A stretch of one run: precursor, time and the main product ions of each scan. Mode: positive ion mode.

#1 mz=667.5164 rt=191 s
ProductMz, relative abundance
667.5207, 100
309.2095, 20
607.4961, 18
323.2260, 16
552.5095, 10
383.2479, 4
365.2368, 1

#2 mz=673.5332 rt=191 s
ProductMz, relative abundance
329.2437, 100
673.5352, 76
367.2811, 18
389.2634, 6
613.5079, 6
638.4879, 2
400.2431, 2
638.4522, 1
315.2329, 1
484.3732, 1
399.2419, 1

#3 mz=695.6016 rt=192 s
ProductMz, relative abundance
351.3089, 100
695.5948, 39
580.5365, 13
350.3074, 3
677.4722, 2

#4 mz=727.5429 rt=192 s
ProductMz, relative abundance
667.5196, 100
443.2684, 18
727.5376, 18
309.2106, 12
607.4944, 11
323.2265, 7
383.2495, 5
668.5143, 1

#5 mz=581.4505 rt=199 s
ProductMz, relative abundance
581.4506, 100
302.1444, 16
301.1397, 15
303.1509, 11
59.0620, 11
519.2675, 3
521.3060, 2
301.1602, 2
196.1648, 2
191.1490, 2
385.8425, 1
339.2949, 1
563.3132, 1
563.4229, 1
303.2193, 1
453.2841, 1
451.3299, 1
437.2555, 1

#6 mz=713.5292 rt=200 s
ProductMz, relative abundance
713.5325, 100
397.2886, 32
323.3151, 6
696.4778, 4
285.1623, 3
59.0611, 3
696.5158, 3
173.0404, 2
711.2916, 2
435.3444, 2
678.4162, 1
668.4901, 1
640.3969, 1
210.1495, 1
435.1817, 1
399.3347, 1
695.4565, 1
695.4948, 1

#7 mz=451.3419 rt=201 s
ProductMz, relative abundance
451.3430, 100
59.0618, 21
393.2891, 8
415.3408, 6
419.3221, 6
60.0642, 6
391.3541, 5
60.0833, 3
301.1436, 3
149.0201, 3
173.0839, 2
123.1182, 2
391.2214, 2
350.2448, 2
184.0730, 2
239.0823, 2
88.1107, 1

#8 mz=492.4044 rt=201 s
ProductMz, relative abundance
102.1278, 100
492.4081, 76
475.3105, 40
363.1713, 28
419.2404, 25
251.0462, 10
307.1058, 8
457.3367, 8
475.2838, 6
451.3201, 5
60.0811, 4
101.1053, 3
391.2847, 3
197.1268, 3
362.1878, 2
457.3724, 2
457.1726, 2
418.2396, 2

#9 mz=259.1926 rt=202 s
ProductMz, relative abundance
158.0099, 100
98.9748, 88
242.1353, 40
200.1215, 20
200.0197, 20
88.1162, 16
59.0628, 14
158.9989, 13
129.0506, 11
180.9794, 9
159.0280, 6
54.9899, 5
97.9905, 5
217.1096, 3
217.1574, 3
157.9681, 3

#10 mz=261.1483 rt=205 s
ProductMz, relative abundance
98.9766, 100
140.0014, 33
99.9814, 28
160.0368, 27
201.0282, 27
159.0346, 25
158.9999, 20
159.9991, 18
141.0041, 12
201.0737, 11
244.2070, 10
159.9766, 8
220.1003, 7
226.1809, 6
54.9898, 6
244.1188, 6
244.1298, 6
201.0596, 6

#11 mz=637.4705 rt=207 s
ProductMz, relative abundance
637.4675, 100
628.9548, 14
629.4568, 7
133.0862, 5
177.1124, 3
89.0605, 3
221.1386, 2
502.8142, 1
341.3417, 1
309.1924, 1
353.2164, 1
385.3698, 1
265.1660, 1
635.4343, 1
503.3270, 1
155.0967, 1
547.3494, 1
591.3622, 1

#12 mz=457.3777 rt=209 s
ProductMz, relative abundance
397.2940, 100
457.3749, 97
59.0624, 28
285.1674, 20
173.0417, 12
323.2200, 10
155.0294, 10
440.2642, 8
416.2793, 7
323.2360, 6
440.3711, 5
408.3648, 5
345.9539, 5
399.3241, 5
397.2369, 5
88.1115, 4
354.3444, 4
415.3316, 3

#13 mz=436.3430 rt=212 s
ProductMz, relative abundance
436.3477, 100
383.3297, 52
419.3539, 48
391.2861, 42
401.3369, 41
365.3240, 29
149.0227, 28
167.0319, 6
279.1553, 5
377.1257, 4
355.3293, 4
217.0511, 4
157.0983, 3
189.1245, 3
195.1212, 3
325.2890, 3
113.1314, 2
71.0858, 2

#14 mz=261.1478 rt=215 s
ProductMz, relative abundance
98.9758, 100
201.0681, 44
141.0025, 29
140.0002, 29
244.1913, 20
208.1767, 19
160.0020, 18
99.9738, 15
158.9981, 14
159.0378, 12
219.0909, 10
99.9798, 6
243.1261, 5
226.1868, 5
200.0657, 5

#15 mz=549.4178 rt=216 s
ProductMz, relative abundance
549.4137, 100
540.9047, 34
489.2512, 13
541.4037, 11
133.0840, 9
177.1122, 6
89.0602, 6
317.1088, 5
414.7596, 5
221.1349, 3
406.2528, 2
385.3626, 2
243.1516, 2
406.7521, 2
355.7840, 2
155.1009, 2
517.4537, 2
204.9823, 1

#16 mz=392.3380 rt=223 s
ProductMz, relative abundance
149.0233, 100
150.0265, 48
167.0335, 12
280.1632, 7
168.0369, 6
71.0878, 3
279.1602, 3
57.0722, 3
113.1335, 2
121.0277, 2
262.1525, 2
375.3462, 1
261.1500, 1
114.1361, 1
122.0319, 1

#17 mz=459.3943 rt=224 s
ProductMz, relative abundance
459.3950, 100
59.0624, 41
301.1390, 11
69.0457, 8
442.3487, 6
424.3859, 5
399.3027, 5
353.3111, 3
391.2852, 2
410.3661, 2
88.1125, 1
149.0188, 1
403.2918, 1
175.0172, 1
121.1009, 1

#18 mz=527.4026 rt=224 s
ProductMz, relative abundance
527.4060, 100
518.8922, 49
519.3945, 13
467.4080, 8
89.0603, 7
510.3831, 7
384.2383, 5
518.9379, 5
177.1125, 4
59.0632, 4
117.0886, 3
509.2583, 3
133.0831, 3
265.1629, 2
133.0948, 2
510.4040, 2
503.3117, 2
87.0478, 2

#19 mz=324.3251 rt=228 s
ProductMz, relative abundance
324.3263, 100
149.0237, 17
279.1591, 15
205.0870, 9
256.2661, 5
223.1093, 4
282.1718, 3
242.2483, 3
279.0933, 3
223.1380, 3
289.1642, 2
139.0115, 2
307.2434, 1
156.1398, 1
198.1127, 1
307.2693, 1
113.0659, 1
109.1027, 1

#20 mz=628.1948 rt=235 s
ProductMz, relative abundance
371.1009, 100
628.1990, 92
355.0691, 92
445.1176, 31
223.0633, 27
453.3568, 24
266.9988, 21
281.0507, 19
341.0139, 19
429.0906, 16
355.2108, 11
207.0306, 9
593.1561, 7
297.0820, 6
439.3434, 6
238.1563, 5
383.2545, 5
611.1561, 4

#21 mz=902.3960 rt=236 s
ProductMz, relative abundance
885.3666, 100
767.2883, 13
902.3939, 12
807.3201, 10
886.3674, 9
689.2427, 5
649.2111, 5
887.3223, 4
729.2746, 2
882.5405, 2
571.1656, 1

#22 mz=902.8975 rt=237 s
ProductMz, relative abundance
886.3696, 100
885.3668, 59
768.2931, 8
808.3253, 7
767.2902, 6
887.3704, 5
807.3218, 4
902.8965, 3
690.2460, 3
689.2421, 3
649.2125, 2
650.2147, 2
883.5376, 1

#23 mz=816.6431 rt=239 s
ProductMz, relative abundance
816.6338, 100
798.5364, 25
657.5106, 13
184.0734, 12
799.6105, 9
675.5200, 8
639.4953, 6
780.4980, 5
798.5928, 5
799.6454, 4
341.3022, 3
658.5231, 3
657.4763, 3
780.5372, 3
675.4904, 2
517.3823, 2
631.5537, 2
762.5143, 2

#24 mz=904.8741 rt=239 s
ProductMz, relative abundance
888.3762, 100
887.3736, 45
885.3682, 28
886.3694, 11
904.8699, 8
769.2965, 5
770.2999, 4
809.3260, 4
810.3273, 4
889.3788, 2
767.2915, 2
768.2916, 2
902.3895, 2
691.2498, 2
807.3219, 1
651.2135, 1
808.3250, 1

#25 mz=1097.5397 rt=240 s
ProductMz, relative abundance
885.3641, 100
886.3745, 31
902.3920, 23
903.3967, 4
902.8975, 4
767.2914, 3
391.2864, 2
903.4332, 2
689.2370, 2
1097.5294, 1
391.2676, 1
903.3568, 1
649.2243, 1

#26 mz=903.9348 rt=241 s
ProductMz, relative abundance
887.3724, 100
886.3702, 52
885.3690, 10
888.3747, 9
769.2970, 7
768.2933, 6
809.3286, 6
808.3253, 5
690.2466, 3
691.2492, 2
650.2150, 2
767.2885, 2
651.2178, 2
902.3912, 1
889.3707, 1
689.2420, 1
807.3171, 1

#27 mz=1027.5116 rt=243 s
ProductMz, relative abundance
1027.5143, 100
143.1545, 76
967.3532, 29
885.3594, 12
907.3546, 11
143.1175, 9
886.3466, 7
907.3851, 5
908.3641, 4
907.3182, 4
885.3784, 4
885.3931, 4
996.3591, 3
975.3095, 3
986.2849, 3
983.3527, 3
968.3785, 2
142.1328, 2

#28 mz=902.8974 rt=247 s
ProductMz, relative abundance
886.3715, 100
885.3683, 17
768.2944, 5
808.3226, 4
767.2907, 2
807.3188, 1
690.2460, 1

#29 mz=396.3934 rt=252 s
ProductMz, relative abundance
396.3956, 100
59.0625, 99
364.3371, 6
295.1923, 6
379.3160, 4
351.3513, 4
378.3357, 4
361.3068, 4
378.3697, 3
172.0439, 3
336.3050, 2
379.3375, 2
361.3571, 2
379.2862, 2
379.3675, 2
347.2968, 2
338.3321, 2
379.3555, 2

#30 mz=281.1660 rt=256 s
ProductMz, relative abundance
151.0280, 100
150.0264, 86
149.0225, 56
281.1665, 26
207.0908, 17
206.0880, 7
121.0296, 3
123.0330, 3
205.0816, 2
122.0294, 2
100.9792, 2
93.0309, 1
203.0574, 1
126.1039, 1
221.0141, 1
66.0418, 1
98.9739, 1

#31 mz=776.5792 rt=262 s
ProductMz, relative abundance
776.5784, 100
758.5643, 19
184.0724, 14
617.5128, 2
591.5069, 1

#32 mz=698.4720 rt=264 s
ProductMz, relative abundance
698.4816, 100
361.3306, 44
360.3204, 39
681.4852, 21
625.3896, 10
335.2209, 10
557.4571, 10
681.4573, 9
364.2637, 8
313.2776, 6
184.0793, 4
392.2992, 4
696.2719, 4
59.0610, 3
557.4330, 3
513.2665, 3
210.1569, 3
364.2479, 3

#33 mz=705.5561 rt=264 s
ProductMz, relative abundance
705.5467, 100
184.0750, 36
427.2726, 14
451.3468, 13
465.3481, 13
451.3186, 11
503.4635, 10
368.3551, 7
687.4961, 6
687.5251, 4
628.4433, 4
607.4860, 4
687.5529, 3
607.5131, 3
229.1387, 2
451.3311, 2
393.2979, 2
185.0803, 1

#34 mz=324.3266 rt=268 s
ProductMz, relative abundance
324.3266, 100
149.0223, 18
279.1597, 10
205.0847, 7
307.2634, 4
241.1659, 3
282.2798, 2
223.1126, 2
279.0941, 2
181.0580, 2
289.1744, 2
282.1548, 2
282.1874, 2
307.1768, 1
113.0616, 1
237.0976, 1
86.0947, 1
178.0418, 1

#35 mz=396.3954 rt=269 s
ProductMz, relative abundance
59.0630, 100
396.3952, 82
338.3421, 7
379.3451, 4
378.1409, 2
379.3627, 2
118.1200, 2
88.1124, 1
351.3330, 1
313.1992, 1
118.0842, 1

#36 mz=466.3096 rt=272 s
ProductMz, relative abundance
466.3119, 100
371.2345, 53
293.1905, 39
425.3394, 37
119.0844, 26
449.3967, 18
431.2482, 5
448.3705, 5
448.4124, 5
431.2649, 4
91.0537, 4
392.3183, 4
74.1018, 3
449.2690, 3
431.2259, 3
256.2296, 3
448.3107, 2
88.1124, 2

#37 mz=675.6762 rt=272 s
ProductMz, relative abundance
338.3435, 100
184.0716, 92
675.6813, 46
616.1876, 22
577.5143, 19
397.2936, 14
303.3165, 8
657.5829, 6
658.5359, 6
321.3200, 5
658.4636, 4
321.3076, 4
295.2188, 4
185.0782, 3
163.1432, 3
285.1557, 3
125.0002, 3
397.3130, 2

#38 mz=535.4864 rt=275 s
ProductMz, relative abundance
535.4830, 100
462.3952, 9
397.0488, 5
143.1521, 3
518.3067, 3
518.4256, 3
517.4122, 2
440.1466, 2
440.1172, 2
434.3885, 2
398.0380, 2
123.1156, 2
475.2893, 2
434.2693, 1
59.0643, 1
434.4120, 1
81.0665, 1

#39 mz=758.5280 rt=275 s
ProductMz, relative abundance
758.5375, 100
740.5344, 13
184.0731, 10
700.4905, 8
599.4961, 6
617.4984, 6
575.5453, 4
740.5660, 4
740.4959, 3
700.4680, 3
617.5349, 2
575.4529, 2
699.4958, 2
699.5599, 2
599.5276, 2
699.4659, 2
515.4572, 1
599.4396, 1

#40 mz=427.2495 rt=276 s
ProductMz, relative abundance
427.2506, 100
178.9987, 15
164.9860, 9
247.0661, 9
180.9849, 2
261.0758, 2
392.3687, 2
111.0412, 2
88.1164, 2
105.0293, 1
409.3584, 1
409.3801, 1
329.1363, 1
185.1180, 1
410.3383, 1
194.9944, 1
81.0741, 1
84.0894, 1

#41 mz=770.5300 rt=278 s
ProductMz, relative abundance
770.5342, 100
711.4574, 18
587.4688, 14
752.5417, 3
184.0740, 2
311.2632, 2
362.2697, 2
312.2643, 2
655.5768, 1
752.4937, 1
585.4929, 1
629.4888, 1
753.4114, 1
752.5833, 1
361.2867, 1
375.2504, 1

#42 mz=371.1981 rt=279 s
ProductMz, relative abundance
371.1948, 100
59.0620, 73
129.0548, 35
241.1759, 14
147.0649, 13
259.1855, 10
111.0416, 10
354.3376, 8
111.0501, 6
353.2961, 5
268.9754, 5
88.1119, 5
354.3568, 5
269.0018, 5
298.9896, 3
268.2570, 3
101.0610, 3
356.2243, 3

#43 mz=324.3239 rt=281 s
ProductMz, relative abundance
324.3254, 100
149.0236, 22
279.1601, 16
205.0878, 9
223.1089, 4
86.0954, 4
289.1638, 2
265.1583, 2
139.0125, 2
307.2887, 2
241.1575, 1
240.1329, 1
223.1482, 1
307.1910, 1
282.1802, 1
264.1596, 1
181.0564, 1
225.1567, 1

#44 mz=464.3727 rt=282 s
ProductMz, relative abundance
464.3735, 100
74.0977, 31
423.3177, 19
447.4009, 18
423.3348, 10
429.2489, 9
419.3247, 7
419.3030, 5
417.3448, 5
149.0241, 4
391.2855, 3
171.1505, 3
88.1125, 3
447.3246, 2
446.3817, 2
343.0176, 2
301.1479, 2
406.2851, 2

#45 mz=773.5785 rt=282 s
ProductMz, relative abundance
773.5677, 100
714.4993, 19
590.5092, 16
184.0728, 3
589.4921, 1
413.2722, 1
713.4476, 1
715.4924, 1
383.3141, 1
713.4904, 1
771.1157, 1
755.5490, 1
568.5325, 1

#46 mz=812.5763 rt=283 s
ProductMz, relative abundance
311.2586, 100
387.2903, 97
795.5167, 43
777.5096, 9
337.2709, 9
627.5386, 7
361.2704, 4
623.5079, 4
184.0717, 4
794.5756, 4
754.5139, 3
794.5942, 2
312.2611, 2
361.2873, 2
310.2719, 2
671.4946, 2
794.5389, 2
759.4744, 2

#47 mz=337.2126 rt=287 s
ProductMz, relative abundance
59.0631, 100
337.2130, 48
279.0927, 4
84.0841, 2
254.1567, 2
250.2243, 2
201.0513, 1
254.1454, 1
59.0883, 1
254.1949, 1

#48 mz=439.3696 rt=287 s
ProductMz, relative abundance
439.3754, 100
59.0630, 38
407.3692, 15
421.3322, 11
421.3693, 9
407.3273, 6
376.2963, 6
240.1479, 6
404.3481, 5
347.3406, 4
205.2011, 3
69.0722, 3
422.3375, 3
379.1436, 3
164.1604, 3
214.9513, 2
88.1148, 2
422.3564, 2

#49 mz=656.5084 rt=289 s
ProductMz, relative abundance
656.4996, 100
467.3730, 26
383.2419, 18
597.3881, 6
621.4478, 4
591.3725, 3
579.3405, 2
597.3628, 2
313.2701, 2
309.0493, 2
638.5076, 2
603.5563, 2
639.4813, 2
597.4179, 2
639.5156, 1
266.1706, 1
515.3817, 1
337.0703, 1

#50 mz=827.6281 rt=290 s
ProductMz, relative abundance
827.6216, 100
768.5522, 14
809.5859, 12
644.5598, 12
184.0724, 5
256.2626, 2
387.2894, 2
361.2738, 1
668.5334, 1
185.0754, 1

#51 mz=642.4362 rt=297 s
ProductMz, relative abundance
625.4050, 100
642.4365, 53
105.0709, 9
505.3483, 6
385.2962, 5
589.4771, 3
507.4057, 3
607.4942, 3
313.2715, 3
467.3760, 2
519.3290, 2
351.2505, 2
607.3990, 2
625.4998, 2
239.2344, 1
503.3302, 1
501.3247, 1

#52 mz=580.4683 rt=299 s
ProductMz, relative abundance
580.4689, 100
302.1447, 35
301.1405, 33
59.0628, 5
104.1082, 1
184.0744, 1
563.3964, 1
562.4466, 1
545.4980, 1
563.4879, 1
545.4787, 1
527.4680, 1

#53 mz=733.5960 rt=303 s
ProductMz, relative abundance
675.5411, 100
184.0728, 27
592.5040, 10
574.4962, 5
548.4765, 3
715.5105, 3
455.3104, 2
657.5554, 1

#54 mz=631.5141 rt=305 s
ProductMz, relative abundance
631.5071, 100
376.2614, 94
614.5009, 29
358.2462, 28
572.3798, 10
614.4725, 9
512.4274, 8
302.1786, 7
353.3628, 5
468.4126, 5
352.3492, 5
530.4297, 5
596.4188, 4
468.4352, 2
213.1114, 2
596.4767, 2
352.3665, 2
512.4554, 2

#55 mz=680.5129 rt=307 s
ProductMz, relative abundance
680.5135, 100
184.0740, 31
185.0770, 12
186.0782, 6
125.0003, 1
678.3429, 1

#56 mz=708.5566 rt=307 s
ProductMz, relative abundance
523.4714, 100
313.2750, 28
184.0724, 7
482.3576, 7
700.4947, 4
549.4971, 3
549.4783, 2
390.2748, 2
319.2292, 2
436.2844, 2
641.4047, 2
454.2834, 1
593.5149, 1
517.4128, 1
464.3574, 1
454.3477, 1

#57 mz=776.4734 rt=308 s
ProductMz, relative abundance
184.0735, 100
716.4609, 21
495.4432, 12
450.3026, 12
718.5210, 11
657.3788, 9
758.5502, 8
774.1065, 6
522.3566, 6
717.5392, 5
548.2732, 4
548.2502, 4
678.5193, 4
576.2996, 4
758.5828, 4

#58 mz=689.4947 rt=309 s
ProductMz, relative abundance
678.5073, 100
184.0725, 45
679.5010, 10
393.2777, 8
517.4229, 8
641.3923, 7
392.2929, 6
642.4130, 6
641.4318, 6
519.4991, 6
679.5233, 5
185.0768, 4
495.4258, 4
654.4000, 3
574.4806, 3
495.4706, 3
146.9766, 3
394.2894, 3

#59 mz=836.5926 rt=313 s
ProductMz, relative abundance
778.5378, 100
836.5937, 70
184.0728, 12
818.6016, 6
651.5335, 5
576.5070, 4
695.5620, 1
777.4886, 1

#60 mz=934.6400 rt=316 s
ProductMz, relative abundance
934.6431, 100
749.4245, 22
693.3634, 13
527.2999, 10
731.4139, 9
637.3016, 8
471.2369, 7
805.4855, 7
581.2389, 6
675.3538, 5
415.1753, 4
619.2895, 4
563.2263, 3
583.3645, 2
639.4205, 2
861.5479, 2
787.4828, 2
843.5319, 1

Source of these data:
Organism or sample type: Mus musculus
Genotype: wild type
Material: macrophages
Method: QTOF positive mode
Treatment: BSA (control)
Study: Metabolomics Workbench ST000684 - GNPS - Effect of fatty acids on macrophage (wild type versus knockout) lipid levels
Repository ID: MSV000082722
